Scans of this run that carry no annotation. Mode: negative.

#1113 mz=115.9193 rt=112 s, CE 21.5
strong (>30%): 115.9194
medium (5-30%): 99.9244

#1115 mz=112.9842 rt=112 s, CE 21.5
strong (>30%): 68.9942
medium (5-30%): 112.9842
weak (<5%): 69.6920

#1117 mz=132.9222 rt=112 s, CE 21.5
strong (>30%): 115.9193
medium (5-30%): 100.9322 116.9195 132.9222

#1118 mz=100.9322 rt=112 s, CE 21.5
strong (>30%): 100.9321
medium (5-30%): 99.9243 100.9246
weak (<5%): 100.8988

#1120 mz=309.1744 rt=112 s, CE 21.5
strong (>30%): 309.1744
weak (<5%): 183.1377 291.1977

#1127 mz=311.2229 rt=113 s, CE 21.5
strong (>30%): 311.1688
weak (<5%): 311.0938 311.2266

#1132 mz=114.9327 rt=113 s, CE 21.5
strong (>30%): 99.9243 114.9327
medium (5-30%): 68.9943 97.9299

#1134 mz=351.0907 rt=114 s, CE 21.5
strong (>30%): 99.9243 131.9144
weak (<5%): 96.9587 351.0892

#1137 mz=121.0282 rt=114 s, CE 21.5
strong (>30%): 121.0282
weak (<5%): 77.0261 94.0283

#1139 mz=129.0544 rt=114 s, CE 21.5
strong (>30%): 85.0279 99.9244 129.0545
medium (5-30%): 84.9372 84.9837 97.9301

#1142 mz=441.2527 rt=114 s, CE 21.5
strong (>30%): 441.2528
medium (5-30%): 293.1794
weak (<5%): 144.8297 154.8943 233.1669 258.1365 349.1004

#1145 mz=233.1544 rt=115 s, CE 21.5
strong (>30%): 233.1544
weak (<5%): 233.0495 233.1049 233.2684

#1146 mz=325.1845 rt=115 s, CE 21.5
strong (>30%): 325.1843
weak (<5%): 183.0136

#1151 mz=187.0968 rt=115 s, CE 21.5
strong (>30%): 125.0959 187.0969
weak (<5%): 59.0123 99.9244 113.9247 115.9196 116.9276 126.0991 141.1275 142.8971 143.0698 143.1073 143.8980 158.8923 159.8929 169.0857

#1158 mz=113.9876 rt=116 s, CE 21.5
strong (>30%): 68.9942 69.9976 97.9299
medium (5-30%): 113.9876

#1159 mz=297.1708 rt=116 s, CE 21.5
strong (>30%): 71.0797 71.0836 253.2161
medium (5-30%): 58.9724 162.0111 235.1719 235.2748 284.9447

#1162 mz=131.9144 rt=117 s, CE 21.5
strong (>30%): 115.9194
medium (5-30%): 99.9243 100.9322

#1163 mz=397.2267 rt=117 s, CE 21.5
strong (>30%): 397.2266
weak (<5%): 314.9092

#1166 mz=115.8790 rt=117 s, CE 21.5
strong (>30%): 99.9243
medium (5-30%): 70.6058

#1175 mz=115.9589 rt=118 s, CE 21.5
strong (>30%): 99.9243
medium (5-30%): 115.9601

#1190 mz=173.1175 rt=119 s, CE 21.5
strong (>30%): 111.0802 129.8781 173.1172
medium (5-30%): 59.0123 71.0123 99.9242 100.9321 115.9197 116.9270 127.1115 129.0909
weak (<5%): 57.0328 73.0283 129.9344 131.0817 155.1071

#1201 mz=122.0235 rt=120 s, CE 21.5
strong (>30%): 94.0284 122.0232
weak (<5%): 90.1138

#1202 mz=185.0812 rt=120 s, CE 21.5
strong (>30%): 141.0909 185.0811
medium (5-30%): 87.0069 97.0640 123.0805 125.0959 127.8883 138.8901 139.8887 140.8665 140.8988 141.9036 156.8935
weak (<5%): 128.9325

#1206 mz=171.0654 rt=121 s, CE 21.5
strong (>30%): 127.0752
medium (5-30%): 59.0124 99.0804 109.0647 111.0796 125.0962 127.1116 171.0657

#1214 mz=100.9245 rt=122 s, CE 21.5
strong (>30%): 100.9321
medium (5-30%): 99.9243 100.9247
weak (<5%): 100.9025 100.9656

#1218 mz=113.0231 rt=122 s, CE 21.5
strong (>30%): 68.9942

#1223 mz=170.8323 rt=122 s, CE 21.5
strong (>30%): 127.0753 170.8323
medium (5-30%): 71.0781 127.1117
weak (<5%): 67.9076 71.0825 109.0643 126.0994 134.8929 135.8937 136.8909

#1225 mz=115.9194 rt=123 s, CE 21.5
strong (>30%): 115.9193
medium (5-30%): 99.9243

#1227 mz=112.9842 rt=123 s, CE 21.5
strong (>30%): 68.9942
medium (5-30%): 112.9842
weak (<5%): 69.6923

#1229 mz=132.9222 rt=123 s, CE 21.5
strong (>30%): 115.9194
medium (5-30%): 100.9321 132.9221
weak (<5%): 71.0734 116.9196

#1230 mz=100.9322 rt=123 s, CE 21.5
strong (>30%): 100.9322
medium (5-30%): 99.9243 100.9247
weak (<5%): 100.9637

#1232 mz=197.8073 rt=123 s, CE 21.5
strong (>30%): 197.8073
medium (5-30%): 160.8413 162.8381
weak (<5%): 81.8906 139.9214 153.0907 153.1279

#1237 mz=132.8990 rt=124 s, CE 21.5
strong (>30%): 115.9193
medium (5-30%): 100.9322 132.8992
weak (<5%): 116.9195

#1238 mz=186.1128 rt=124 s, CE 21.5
strong (>30%): 125.0958 186.1127
medium (5-30%): 142.0943 158.8918
weak (<5%): 59.0122 99.9240 115.9190 139.8883 141.9040 169.0861

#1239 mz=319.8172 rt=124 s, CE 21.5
strong (>30%): 71.0804 160.8410 225.7981 243.8093 275.7867
medium (5-30%): 71.0758 71.0840 164.8529 261.7774

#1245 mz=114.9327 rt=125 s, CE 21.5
strong (>30%): 99.9243 114.9327
medium (5-30%): 68.9943 97.9298

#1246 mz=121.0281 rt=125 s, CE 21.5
strong (>30%): 121.0282
weak (<5%): 58.0614 94.0283 108.0202

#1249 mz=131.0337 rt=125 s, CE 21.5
strong (>30%): 87.0437 99.9243 113.9249
medium (5-30%): 85.0643 98.9377 131.0340
weak (<5%): 61.9082 61.9636 62.9404 113.0229

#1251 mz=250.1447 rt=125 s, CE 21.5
strong (>30%): 250.1446
medium (5-30%): 112.9838 129.0180
weak (<5%): 103.9188 146.0693 204.9809 247.2336

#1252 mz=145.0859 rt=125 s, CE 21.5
strong (>30%): 100.9322 115.9194
medium (5-30%): 99.9243 101.9323 116.9193 116.9272
weak (<5%): 83.0487 101.0592

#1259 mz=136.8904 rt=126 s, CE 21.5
strong (>30%): 136.8905
weak (<5%): 93.0331

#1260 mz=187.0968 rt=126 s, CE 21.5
strong (>30%): 125.0958 187.0968
medium (5-30%): 70.0809 159.8929
weak (<5%): 59.0122 70.0765 99.9241 113.9246 115.9196 116.9269 126.0995 142.8973 143.0701 143.8973 158.8919 169.0858

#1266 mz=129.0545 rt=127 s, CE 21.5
strong (>30%): 85.0280 99.9244 129.0542
medium (5-30%): 84.9371 84.9836 101.0228 115.9190 118.1529

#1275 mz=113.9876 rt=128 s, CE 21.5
strong (>30%): 68.9943 69.9976 97.9299
medium (5-30%): 113.9877
weak (<5%): 83.0478 88.8675

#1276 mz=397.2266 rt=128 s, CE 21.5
strong (>30%): 397.2265
weak (<5%): 57.9027 119.8868 132.8834 145.1613 380.4492

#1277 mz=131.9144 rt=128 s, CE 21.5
strong (>30%): 115.9194
medium (5-30%): 99.9242 100.9322

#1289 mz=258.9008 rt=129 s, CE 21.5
strong (>30%): 200.8582
weak (<5%): 99.9243

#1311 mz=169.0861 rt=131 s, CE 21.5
strong (>30%): 125.0958 169.0860
medium (5-30%): 71.0488 125.0592 134.8638 134.8935
weak (<5%): 97.0641 132.8667

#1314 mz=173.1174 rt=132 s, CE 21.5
strong (>30%): 69.9591 99.9243 100.9321 111.0802 115.9194 116.9271 129.8781 173.1173
medium (5-30%): 59.0122 71.0123 85.9448 101.9397 127.1111 129.0909 129.9350
weak (<5%): 99.0070 99.0801 118.8485 129.0546 144.9212 145.0337 154.9456

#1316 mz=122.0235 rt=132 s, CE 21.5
strong (>30%): 94.0284 122.0235
weak (<5%): 53.0400

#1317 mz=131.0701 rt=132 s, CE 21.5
strong (>30%): 87.0437 99.9244 113.9249
medium (5-30%): 85.0645 98.9379 131.0701
weak (<5%): 50.0467 69.0332 74.0956 124.0997

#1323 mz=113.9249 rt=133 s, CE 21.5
strong (>30%): 113.9249
medium (5-30%): 68.9942 69.9976 97.9299
weak (<5%): 58.0656

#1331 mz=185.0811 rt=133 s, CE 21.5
strong (>30%): 141.0910 185.0811
medium (5-30%): 99.9244 117.8867 123.0799 125.0958 140.8988 141.9037 156.8935 178.1727

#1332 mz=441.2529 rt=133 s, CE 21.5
strong (>30%): 441.2528
medium (5-30%): 154.8947 293.1793
weak (<5%): 53.9844 55.0259 78.8808 112.9841 217.0154 343.4204 354.7978

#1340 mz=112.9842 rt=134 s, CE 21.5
strong (>30%): 68.9942
medium (5-30%): 112.9842

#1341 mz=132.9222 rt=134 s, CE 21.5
strong (>30%): 115.9194
medium (5-30%): 100.9322 116.9196 132.9222
weak (<5%): 71.0743

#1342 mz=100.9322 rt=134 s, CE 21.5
strong (>30%): 100.9321
weak (<5%): 83.9293

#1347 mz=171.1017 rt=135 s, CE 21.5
strong (>30%): 127.0751 171.1017
medium (5-30%): 71.0517 113.9251 127.1115 134.8640 134.8935 136.8611 136.8913
weak (<5%): 51.9196 85.0455 109.0645 111.0804 114.9326 125.0960 127.1264 127.9559

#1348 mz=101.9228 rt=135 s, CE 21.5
strong (>30%): 99.9243 101.9227

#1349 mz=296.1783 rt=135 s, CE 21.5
strong (>30%): 296.1793
medium (5-30%): 134.8934 200.8578
weak (<5%): 51.0479 131.0572 136.8904 262.9259 294.2418

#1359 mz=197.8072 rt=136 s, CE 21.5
strong (>30%): 197.8073
medium (5-30%): 160.8410 162.8380
weak (<5%): 126.8674

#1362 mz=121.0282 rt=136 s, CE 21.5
strong (>30%): 121.0281
weak (<5%): 70.8976 94.0281

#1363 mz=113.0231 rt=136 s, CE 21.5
strong (>30%): 68.9942

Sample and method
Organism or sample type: Solanum lycopersicum
Mass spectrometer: Thermo Q Exactive Plus Orbitrap
Treatment: control (no waterlogging)
Extract: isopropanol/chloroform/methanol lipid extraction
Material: roots
Method: C30 reversed phase, negative mode
Strain: Moneymaker
Sample: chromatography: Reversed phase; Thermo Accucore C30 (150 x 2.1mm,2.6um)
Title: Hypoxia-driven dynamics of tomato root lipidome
